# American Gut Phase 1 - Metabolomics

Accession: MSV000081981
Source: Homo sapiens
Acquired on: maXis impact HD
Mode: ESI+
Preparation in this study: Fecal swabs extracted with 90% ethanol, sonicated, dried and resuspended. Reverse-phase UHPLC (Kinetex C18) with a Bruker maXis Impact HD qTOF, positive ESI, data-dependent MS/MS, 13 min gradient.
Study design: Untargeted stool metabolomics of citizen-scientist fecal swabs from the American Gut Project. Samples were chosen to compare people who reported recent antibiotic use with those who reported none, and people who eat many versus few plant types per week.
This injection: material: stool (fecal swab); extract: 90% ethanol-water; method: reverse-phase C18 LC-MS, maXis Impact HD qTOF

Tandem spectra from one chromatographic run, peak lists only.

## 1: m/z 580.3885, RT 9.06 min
    81.029(13)
    109.063(12)
    117.093(10)
    123.102(11)
    175.131(25)
    186.125(11)
    227.199(27)
    233.170(22)
    244.162(10)
    258.169(11)
    282.275(26)
    291.045(10)
    302.218(20)
    309.318(13)
    310.315(22)
    311.312(14)
    324.296(14)
    341.309(14)
    360.761(13)
    371.236(15)
    447.294(9)
    465.355(10)
    476.343(10)
    487.330(13)
    545.357(11)
    577.391(10)
    577.908(16)
    580.393(100)

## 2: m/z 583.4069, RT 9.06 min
    81.029(24)
    117.089(31)
    175.130(14)
    186.128(26)
    247.836(16)
    255.144(10)
    267.180(22)
    273.189(14)
    282.275(15)
    297.282(15)
    298.207(9)
    299.355(10)
    302.209(10)
    310.302(15)
    325.302(10)
    326.330(11)
    380.241(10)
    380.744(9)
    389.249(10)
    446.395(10)
    496.327(14)
    563.549(14)
    580.393(100)
    580.565(16)
    580.892(70)
    581.394(65)
    581.570(14)

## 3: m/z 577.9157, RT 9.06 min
    81.030(100)
    87.045(34)
    117.086(85)
    137.108(61)
    175.129(66)
    177.106(28)
    186.122(82)
    207.141(27)
    215.146(48)
    228.193(26)
    233.177(26)
    234.182(28)
    259.856(47)
    272.169(42)
    273.173(35)
    281.297(70)
    282.279(71)
    283.263(27)
    301.202(26)
    310.308(66)
    313.125(28)
    313.198(29)
    317.818(28)
    324.286(41)
    359.240(29)
    371.222(37)
    389.254(38)
    575.400(68)

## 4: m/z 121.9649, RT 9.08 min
    121.964(100)
    122.102(14)
    122.134(5)

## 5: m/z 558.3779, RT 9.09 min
    89.059(48)
    98.980(37)
    107.965(45)
    126.081(43)
    135.120(51)
    145.083(51)
    158.918(35)
    182.885(32)
    203.136(31)
    207.100(32)
    235.159(32)
    246.110(31)
    251.046(31)
    255.234(36)
    282.054(32)
    283.224(35)
    309.004(29)
    359.294(49)
    372.106(31)
    373.110(44)
    498.369(32)
    515.321(31)
    534.989(35)
    555.459(48)
    555.529(49)
    556.385(100)
    556.434(53)
    556.578(39)

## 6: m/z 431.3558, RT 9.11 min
    80.974(6)
    81.067(6)
    84.087(6)
    98.983(100)
    111.114(8)
    116.992(8)
    119.082(7)
    123.115(8)
    146.069(7)
    151.076(23)
    163.112(7)
    165.090(14)
    166.061(7)
    167.069(24)
    168.074(11)
    179.065(7)
    192.077(8)
    192.115(7)
    193.080(15)
    195.098(7)
    205.153(7)
    206.080(6)
    232.158(8)
    291.205(7)
    429.281(18)
    429.324(27)
    429.373(10)
    431.355(39)

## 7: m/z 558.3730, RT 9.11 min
    87.044(21)
    122.096(9)
    124.086(9)
    145.083(13)
    171.015(8)
    171.109(12)
    203.125(10)
    209.027(9)
    227.214(11)
    255.227(6)
    262.832(8)
    283.261(7)
    311.307(7)
    338.182(7)
    377.217(8)
    417.780(10)
    441.323(6)
    457.268(6)
    464.162(8)
    464.756(10)
    476.656(6)
    495.265(10)
    497.426(9)
    513.369(7)
    515.318(12)
    539.411(7)
    556.370(20)
    558.377(100)

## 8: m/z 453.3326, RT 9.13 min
    82.942(5)
    98.987(7)
    121.066(6)
    133.102(5)
    141.158(6)
    187.035(45)
    187.138(4)
    188.035(8)
    221.115(5)
    244.234(8)
    284.795(4)
    331.247(6)
    364.305(5)
    432.355(4)
    435.358(5)
    450.458(4)
    450.818(8)
    451.264(6)
    453.339(100)

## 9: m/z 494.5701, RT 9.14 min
    80.972(1)
    98.983(16)
    119.084(1)
    169.839(2)
    175.148(2)
    187.034(2)
    198.183(1)
    242.289(1)
    253.169(2)
    255.232(1)
    257.059(1)
    267.172(6)
    289.152(2)
    297.147(2)
    363.171(1)
    393.328(1)
    397.789(1)
    399.790(1)
    405.249(1)
    427.264(1)
    447.162(1)
    453.340(1)
    459.090(1)
    467.839(1)
    473.800(1)
    492.191(1)
    492.553(2)
    494.567(100)

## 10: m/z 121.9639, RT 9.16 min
    107.072(4)
    121.965(100)

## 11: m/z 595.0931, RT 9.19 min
    81.029(18)
    87.041(12)
    115.073(11)
    117.091(100)
    133.086(8)
    137.105(14)
    145.003(8)
    157.124(8)
    166.124(8)
    175.132(36)
    176.131(9)
    186.126(24)
    215.138(10)
    234.165(6)
    285.007(6)
    308.300(6)
    310.310(67)
    311.315(31)
    312.299(7)
    337.262(12)
    341.266(7)
    389.252(8)
    397.197(6)
    407.294(7)
    429.282(11)
    453.326(6)
    459.069(8)
    487.178(8)

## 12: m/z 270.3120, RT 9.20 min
    85.101(8)
    92.049(9)
    109.096(8)
    128.074(9)
    151.149(8)
    240.144(6)
    270.315(100)

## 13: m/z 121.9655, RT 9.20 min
    110.941(4)
    121.966(100)

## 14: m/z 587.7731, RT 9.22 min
    79.061(17)
    99.080(14)
    103.034(11)
    117.091(100)
    146.112(20)
    157.125(11)
    159.143(12)
    175.133(33)
    201.104(14)
    204.152(14)
    207.984(13)
    233.150(12)
    250.182(18)
    262.195(13)
    273.197(15)
    309.228(13)
    309.699(16)
    331.221(13)
    331.262(13)
    345.228(13)
    349.181(13)
    399.105(15)
    435.286(19)
    446.284(12)
    531.359(17)
    564.377(11)
    585.408(16)
    586.048(14)

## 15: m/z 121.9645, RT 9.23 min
    103.946(2)
    121.965(100)

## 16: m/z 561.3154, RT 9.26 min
    106.980(3)
    118.096(3)
    124.083(3)
    154.059(3)
    183.061(4)
    203.125(4)
    214.132(5)
    222.984(3)
    249.132(3)
    260.117(3)
    268.305(3)
    281.295(13)
    282.280(100)
    283.277(5)
    299.303(3)
    309.324(12)
    310.311(75)
    327.337(22)
    343.776(2)
    401.230(4)
    457.276(3)
    515.319(3)
    523.397(3)
    527.844(5)
    544.503(4)
    559.379(43)
    559.449(7)
    559.530(7)

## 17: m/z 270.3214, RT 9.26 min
    125.093(75)
    150.101(78)
    201.147(100)

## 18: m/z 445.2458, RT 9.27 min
    99.080(5)
    111.100(7)
    112.043(9)
    119.088(8)
    205.115(5)
    249.048(8)
    304.261(8)
    341.199(7)
    386.300(7)
    399.227(10)
    399.808(10)
    416.350(6)
    420.845(5)
    420.983(5)
    430.095(5)
    443.328(40)
    445.239(100)

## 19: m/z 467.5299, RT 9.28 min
    108.083(6)
    121.096(4)
    131.040(6)
    133.062(6)
    162.046(7)
    167.063(5)
    195.219(7)
    239.141(8)
    250.878(6)
    253.013(5)
    267.139(8)
    270.310(5)
    283.172(6)
    284.211(6)
    284.780(4)
    285.055(6)
    387.813(4)
    389.360(5)
    408.452(6)
    411.206(6)
    420.461(7)
    420.931(4)
    448.238(6)
    459.173(6)
    463.209(4)
    465.242(6)
    465.375(5)
    467.535(100)

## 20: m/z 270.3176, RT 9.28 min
    85.100(12)
    123.116(5)
    169.993(5)
    171.079(5)
    230.140(3)
    251.196(5)
    251.244(5)
    270.314(100)

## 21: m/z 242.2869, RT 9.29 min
    85.101(10)
    97.062(1)
    168.064(2)
    172.910(3)
    242.283(100)

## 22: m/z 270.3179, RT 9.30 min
    82.078(97)
    95.088(88)
    110.105(85)
    129.089(82)
    146.068(76)
    172.091(100)
    185.079(94)
    214.125(73)
    228.041(85)
    235.151(73)
    244.155(73)
    254.073(67)

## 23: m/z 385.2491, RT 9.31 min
    87.045(17)
    97.064(15)
    121.101(21)
    139.113(27)
    177.161(14)
    240.228(14)
    281.161(27)
    283.957(20)
    322.320(20)
    324.887(14)
    325.233(23)
    336.324(17)
    338.312(14)
    338.345(63)
    339.354(12)
    342.202(17)
    383.191(19)
    383.232(18)
    383.277(100)
    383.332(17)
    383.424(30)

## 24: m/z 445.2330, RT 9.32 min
    87.042(6)
    107.958(7)
    151.147(8)
    180.060(5)
    231.128(5)
    277.152(7)
    285.137(6)
    290.985(5)
    359.017(5)
    399.232(12)
    400.239(10)
    425.341(5)
    429.398(6)
    443.332(86)
    445.239(100)

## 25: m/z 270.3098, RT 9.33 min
    110.101(76)
    112.116(100)
    113.057(58)
    123.115(76)
    125.132(71)
    141.164(84)
    227.253(53)

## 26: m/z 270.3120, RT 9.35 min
    85.101(100)
    88.074(63)
    97.101(60)
    98.102(67)
    184.885(57)
    217.198(53)

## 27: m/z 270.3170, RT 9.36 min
    85.100(100)
    102.072(33)
    169.120(36)
    194.156(52)
    228.213(28)
    251.197(48)
    254.243(38)
    268.263(36)

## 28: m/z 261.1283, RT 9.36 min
    94.065(6)
    125.002(8)
    150.050(6)
    230.869(12)
    241.858(4)
    261.130(100)

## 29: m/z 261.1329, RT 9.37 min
    215.102(4)
    259.293(5)
    261.130(100)

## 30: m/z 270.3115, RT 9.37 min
    86.061(6)
    107.918(5)
    165.128(6)
    194.096(7)
    232.174(6)
    261.039(6)
    270.315(100)

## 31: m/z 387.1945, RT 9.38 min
    107.084(6)
    167.066(5)
    183.168(7)
    184.887(4)
    209.010(7)
    218.054(6)
    285.012(7)
    304.310(5)
    313.261(6)
    321.247(5)
    322.318(4)
    338.340(7)
    339.343(5)
    341.192(25)
    385.191(4)
    385.254(30)
    385.293(13)
    385.369(12)
    387.198(100)

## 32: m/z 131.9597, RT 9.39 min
    86.096(15)
    90.935(4)
    121.965(100)
    122.972(4)
    123.966(5)
    131.960(93)

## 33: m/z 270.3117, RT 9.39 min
    81.068(57)
    85.099(100)
    123.117(64)
    129.147(62)
    135.001(45)
    155.176(51)
    163.084(40)
    226.256(51)

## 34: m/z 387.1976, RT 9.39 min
    80.944(4)
    93.069(5)
    95.017(6)
    134.105(6)
    135.053(4)
    161.832(7)
    215.096(4)
    218.912(3)
    339.342(4)
    340.970(3)
    341.189(12)
    385.145(4)
    385.260(35)
    387.199(100)

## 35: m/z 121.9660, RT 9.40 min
    85.993(5)
    103.953(3)
    119.083(2)
    121.965(100)

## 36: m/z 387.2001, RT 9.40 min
    88.054(6)
    195.075(4)
    198.082(7)
    200.858(8)
    210.980(7)
    221.950(10)
    263.275(5)
    341.191(19)
    379.833(5)
    385.225(5)
    385.260(48)
    387.200(100)

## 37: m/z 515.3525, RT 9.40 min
    80.051(9)
    91.128(9)
    107.969(6)
    180.876(8)
    181.947(14)
    190.901(5)
    261.176(5)
    265.953(6)
    343.232(8)
    396.766(4)
    429.369(6)
    463.437(5)
    467.252(6)
    469.358(5)
    497.402(5)
    512.377(6)
    512.489(9)
    513.418(9)
    513.506(5)
    515.350(100)

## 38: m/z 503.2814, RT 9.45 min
    87.042(7)
    140.968(6)
    162.013(4)
    162.903(5)
    165.918(6)
    333.196(5)
    335.220(6)
    336.968(5)
    363.331(4)
    371.910(4)
    411.102(4)
    457.273(12)
    459.209(7)
    461.966(5)
    468.840(6)
    500.500(4)
    501.336(24)
    501.374(22)
    501.478(5)
    503.280(100)

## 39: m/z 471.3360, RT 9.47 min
    143.072(6)
    180.133(4)
    203.119(5)
    217.193(6)
    224.025(4)
    224.218(6)
    287.116(4)
    290.356(3)
    328.965(3)
    339.152(3)
    345.246(3)
    426.291(6)
    468.412(11)
    468.544(5)
    469.004(4)
    469.110(5)
    469.309(4)
    469.341(4)
    469.427(6)
    469.543(8)
    471.332(100)

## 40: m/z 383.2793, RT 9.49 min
    80.947(6)
    87.039(7)
    93.070(7)
    107.965(7)
    109.095(9)
    130.058(12)
    135.112(6)
    154.041(10)
    244.203(6)
    283.143(6)
    292.169(9)
    309.233(11)
    321.202(7)
    321.247(6)
    338.328(15)
    343.131(7)
    359.179(7)
    366.303(7)
    381.188(7)
    381.289(6)
    381.333(6)
    383.278(100)

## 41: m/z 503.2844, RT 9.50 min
    107.082(4)
    117.089(5)
    155.098(5)
    162.902(4)
    312.291(5)
    323.169(5)
    337.191(4)
    354.876(6)
    381.309(7)
    385.007(4)
    399.236(9)
    409.112(4)
    416.204(4)
    417.286(3)
    419.278(7)
    420.778(3)
    421.213(6)
    457.274(12)
    458.298(5)
    459.361(4)
    484.937(4)
    484.964(5)
    500.840(5)
    500.989(5)
    501.306(11)
    501.388(17)
    501.751(4)
    503.283(100)

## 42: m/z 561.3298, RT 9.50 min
    90.974(7)
    247.208(5)
    264.244(6)
    264.264(15)
    279.229(7)
    281.295(10)
    282.282(25)
    283.282(5)
    309.330(7)
    310.308(34)
    327.340(5)
    369.742(7)
    393.011(6)
    428.999(7)
    433.358(6)
    443.803(6)
    515.315(16)
    520.281(6)
    544.503(16)
    545.523(9)
    558.557(11)
    558.847(5)
    558.890(6)
    559.147(6)
    559.293(5)
    559.382(100)
    559.480(7)
    559.518(40)

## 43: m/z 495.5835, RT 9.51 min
    80.946(14)
    98.984(100)
    99.078(14)
    111.113(17)
    121.010(15)
    145.085(16)
    154.067(19)
    158.970(22)
    161.132(22)
    175.146(27)
    201.803(18)
    209.188(16)
    230.051(15)
    242.275(21)
    270.319(22)
    272.262(14)
    282.804(19)
    302.200(30)
    426.794(16)
    433.021(22)
    437.204(21)
    438.800(15)
    457.195(15)
    457.342(25)
    490.792(16)
    493.230(37)
    493.304(15)
    493.539(30)

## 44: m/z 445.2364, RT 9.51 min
    81.028(5)
    185.119(7)
    187.090(5)
    216.107(6)
    233.105(6)
    301.821(5)
    325.194(5)
    341.191(4)
    345.153(5)
    362.943(5)
    371.233(3)
    392.250(7)
    399.222(10)
    400.237(6)
    441.519(5)
    442.313(4)
    442.369(5)
    443.000(6)
    443.217(4)
    443.296(18)
    443.337(24)
    445.240(100)

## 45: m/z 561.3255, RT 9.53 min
    87.044(6)
    147.177(3)
    157.118(8)
    166.040(6)
    184.891(5)
    199.129(4)
    209.057(6)
    219.094(7)
    242.276(3)
    267.230(5)
    269.002(4)
    281.295(4)
    282.277(14)
    300.144(5)
    308.919(8)
    310.308(23)
    445.234(4)
    503.279(4)
    516.332(6)
    533.327(5)
    545.368(5)
    558.357(4)
    558.384(6)
    559.130(4)
    559.380(100)
    559.448(6)
    559.518(25)
    561.323(74)

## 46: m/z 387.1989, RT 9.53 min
    137.070(4)
    145.988(4)
    175.936(3)
    237.141(5)
    295.191(6)
    315.808(4)
    341.194(15)
    342.193(8)
    385.212(7)
    385.280(17)
    387.199(100)

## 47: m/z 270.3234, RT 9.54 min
    209.171(82)
    232.281(100)
    251.086(64)
    253.225(61)
    261.084(79)

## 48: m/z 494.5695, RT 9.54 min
    84.925(2)
    89.057(2)
    98.985(2)
    119.084(2)
    137.131(1)
    180.975(1)
    203.126(2)
    215.788(1)
    243.290(2)
    270.317(4)
    271.140(1)
    271.318(1)
    281.134(1)
    284.807(3)
    296.819(1)
    310.933(1)
    319.206(1)
    380.740(1)
    432.238(2)
    435.345(1)
    439.192(1)
    451.014(1)
    457.064(1)
    457.349(1)
    489.811(1)
    492.347(1)
    492.546(2)
    494.567(100)

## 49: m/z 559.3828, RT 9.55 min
    87.042(4)
    88.053(4)
    99.080(3)
    115.073(5)
    124.082(3)
    133.085(3)
    157.119(4)
    189.047(3)
    196.975(3)
    201.859(4)
    203.122(4)
    245.083(5)
    254.278(4)
    307.265(3)
    323.784(3)
    345.772(4)
    399.156(3)
    457.282(5)
    458.279(5)
    515.309(5)
    536.361(6)
    536.871(5)
    555.517(4)
    556.381(9)
    557.354(6)
    557.431(4)
    557.878(4)
    559.383(100)

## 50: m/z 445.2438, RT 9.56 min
    149.041(8)
    171.114(13)
    199.037(16)
    205.107(11)
    242.853(9)
    283.151(8)
    295.194(15)
    321.045(9)
    341.195(21)
    344.112(9)
    358.946(9)
    399.242(26)
    407.417(13)
    432.305(17)
    442.364(12)
    443.237(8)
    443.300(70)
    443.329(100)

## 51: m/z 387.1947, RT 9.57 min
    142.123(5)
    145.074(4)
    189.160(6)
    208.916(6)
    285.209(4)
    341.182(3)
    369.186(4)
    380.434(5)
    385.193(7)
    385.251(27)
    385.288(14)
    387.197(100)
